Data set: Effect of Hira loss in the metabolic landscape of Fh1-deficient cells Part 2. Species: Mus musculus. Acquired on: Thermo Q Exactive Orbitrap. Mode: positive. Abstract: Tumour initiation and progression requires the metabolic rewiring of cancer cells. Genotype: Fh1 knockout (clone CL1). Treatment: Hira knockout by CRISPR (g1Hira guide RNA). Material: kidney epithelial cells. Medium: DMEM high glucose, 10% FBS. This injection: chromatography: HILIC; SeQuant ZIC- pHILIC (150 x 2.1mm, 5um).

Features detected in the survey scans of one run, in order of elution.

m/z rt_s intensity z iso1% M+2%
81.134 372 2.7e5 - - -
126.142 372 1.8e5 - - -
98.984 373 4.8e5 - - -
212.128 373 1.8e5 - - -
381.180 375 3.7e5 1 20 -
508.346 375 1.7e5 - - -
454.134 375 1.3e5 - - -
117.068 376 2.5e5 - - -
354.284 376 1.7e5 - - -
174.149 377 6.5e5 - - -
116.066 377 5.9e5 - - -
172.096 377 2.1e5 - - -
116.055 377 2.1e5 - - -
173.092 378 1.3e6 - - -
88.076 378 4.6e5 - - -
116.036 378 1.7e5 - - -
224.128 378 1.3e5 - - -
146.165 380 2.7e5 - - -
125.071 380 2.2e5 - - -
122.071 380 1.5e5 - - -
306.181 381 1.4e5 - - -
240.170 381 1.3e5 - - -
116.061 382 2.6e5 - - -
74.096 382 2.6e5 - - -
117.068 385 6.3e5 - - -
192.074 385 5.5e5 - - -
212.060 385 1.3e5 - - -
79.021 387 1.2e6 - - -
102.128 387 1.2e6 - - -
131.081 387 1.1e6 - - -
88.076 387 5.7e5 - - -
160.097 387 2.9e5 - - -
116.086 387 2.6e5 - - -
101.071 387 1.8e5 - - -
286.176 387 1.6e5 - - -
141.113 388 6.1e5 - - -
163.053 388 5.0e5 - - -
116.056 388 2.1e5 - - -
138.053 388 1.6e5 - - -
90.091 390 8.4e5 - - -
116.057 390 8.0e5 - - -
354.202 390 6.7e5 - - -
309.148 390 5.3e5 - - -
288.203 390 4.8e5 - - -
116.084 390 4.7e5 - - -
116.063 390 4.4e5 - - -
116.083 391 7.0e5 - - -
116.080 391 3.4e5 - - -
131.107 391 2.2e5 - - -
158.100 391 1.5e5 - - -
371.122 391 1.3e5 - - -
498.281 392 5.1e5 - - -
329.154 392 1.9e5 - - -
156.102 393 3.1e5 - - -
446.065 393 1.9e5 - - -
222.170 393 1.4e5 - - -
95.060 395 2.7e5 - - -
160.034 395 1.6e5 - - -
157.097 396 1.3e6 - - -
442.071 396 5.9e5 1 19 104
116.065 396 5.6e5 - - -
116.036 396 5.6e5 - - -
116.104 396 4.9e5 - - -
117.077 396 2.4e5 - - -
79.021 397 1.2e6 - - -
518.296 397 4.7e5 - - -
116.035 397 3.5e5 - - -
231.134 397 2.8e5 - - -
72.081 397 2.0e5 - - -
462.233 398 2.2e5 - - -
138.066 398 1.8e5 - - -
328.162 400 5.4e5 - - -
116.060 400 2.9e5 - - -
438.379 400 1.6e5 - - -
355.205 400 1.3e5 - - -
519.299 401 1.6e5 - - -
549.070 401 1.5e5 - - -
499.284 401 1.5e5 - - -
282.119 402 9.9e5 1 18 -
88.076 402 4.8e5 - - -
608.385 402 1.5e5 - - -
428.239 402 1.4e5 - - -
134.081 405 8.1e5 - - -
98.984 405 5.1e5 - - -
354.285 405 1.4e5 - - -
104.107 405 1.3e5 - - -
117.068 406 4.9e5 - - -
116.085 406 3.6e5 - - -
79.021 407 1.1e6 - - -
88.076 408 6.1e5 - - -
116.038 408 1.6e5 - - -
113.107 410 1.8e5 - - -
298.097 411 4.8e5 - - -
114.091 412 9.7e5 - - -
118.123 412 2.6e5 - - -
88.076 416 5.3e5 - - -
136.062 416 4.2e5 - - -
100.112 416 1.9e5 - - -
401.195 416 1.6e5 - - -
423.183 417 9.4e5 1 17 -
276.195 417 4.3e5 - - -
280.165 417 1.3e5 - - -
204.123 419 2.3e5 - - -
382.200 419 2.3e5 - - -
152.057 419 1.6e5 - - -
205.097 419 1.5e5 - - -
315.158 420 5.0e5 1 15 -
342.202 421 2.2e5 - - -
335.985 421 1.7e5 - - -
88.076 422 5.2e5 - - -
284.099 422 3.3e5 - - -
229.155 422 1.4e5 - - -
212.060 424 1.9e5 - - -
347.170 425 3.5e5 1 15 -
185.128 425 1.6e5 - - -
162.105 425 1.4e5 - - -
212.078 426 2.4e5 - - -
98.984 427 5.9e5 - - -
261.121 427 2.6e5 - - -
212.112 427 2.2e5 - - -
237.169 427 1.4e5 - - -
292.035 429 1.9e5 - - -
353.207 429 1.3e5 - - -
337.983 430 1.7e5 - - -
384.221 430 1.4e5 - - -
212.179 431 2.7e5 - - -
243.109 431 1.5e5 - - -
262.143 431 1.4e5 - - -
329.159 431 1.3e5 - - -
91.054 432 3.4e5 - - -
213.121 432 3.2e5 - - -
184.073 432 2.4e5 - - -
361.222 432 1.3e5 - - -
349.117 434 1.1e6 - - -
218.113 434 2.9e5 - - -
200.172 434 1.5e5 - - -
89.071 434 1.3e5 - - -
212.125 435 2.6e5 - - -
212.129 435 2.5e5 - - -
137.079 436 1.2e6 - - -
136.062 436 4.2e5 - - -
212.078 436 3.4e5 - - -
182.067 436 2.3e5 - - -
422.184 436 1.4e5 - - -
180.087 437 1.1e6 - - -
214.099 437 9.4e5 - - -
235.080 437 5.7e5 - - -
236.073 437 3.0e5 - - -
162.105 437 2.3e5 - - -
333.169 439 1.4e6 1 13 -
189.123 439 5.7e5 - - -
365.207 439 3.0e5 - - -
168.069 439 2.0e5 - - -
209.069 439 1.8e5 - - -
193.095 440 9.1e5 - - -
212.105 440 8.6e5 - - -
213.094 440 6.8e5 - - -
212.067 440 2.3e5 - - -
275.103 440 2.1e5 - - -
212.072 440 1.6e5 - - -
242.158 440 1.3e5 - - -
203.103 441 6.1e5 - - -
386.146 441 2.2e5 - - -
182.095 441 1.8e5 - - -
129.074 441 1.7e5 - - -
168.065 441 1.7e5 - - -
114.091 442 9.6e5 - - -
174.033 442 4.8e5 - - -
313.175 442 4.2e5 - - -
244.129 442 4.0e5 - - -
404.236 442 2.8e5 - - -
193.134 442 2.8e5 - - -
401.247 442 2.0e5 - - -
240.095 442 1.6e5 - - -
110.060 442 1.4e5 - - -
259.154 442 1.3e5 - - -
154.086 442 1.3e5 - - -
88.112 444 3.7e5 - - -
188.070 444 1.8e5 - - -
182.062 444 1.8e5 - - -
207.098 444 1.4e5 - - -
270.106 444 1.3e5 - - -
393.169 445 8.0e5 1 21 -
182.056 445 3.6e5 - - -
279.159 445 3.4e5 - - -
212.063 445 3.1e5 - - -
97.028 445 2.6e5 - - -
408.209 445 2.1e5 - - -
147.076 445 2.0e5 - - -
148.043 445 2.0e5 - - -
162.091 445 1.7e5 - - -
391.101 445 1.7e5 - - -
162.122 445 1.6e5 - - -
125.107 445 1.5e5 - - -
246.133 445 1.4e5 - - -
122.096 445 1.3e5 - - -
212.084 446 1.0e6 - - -
145.049 446 9.7e5 - - -
212.087 446 9.6e5 - - -
98.984 446 6.4e5 - - -
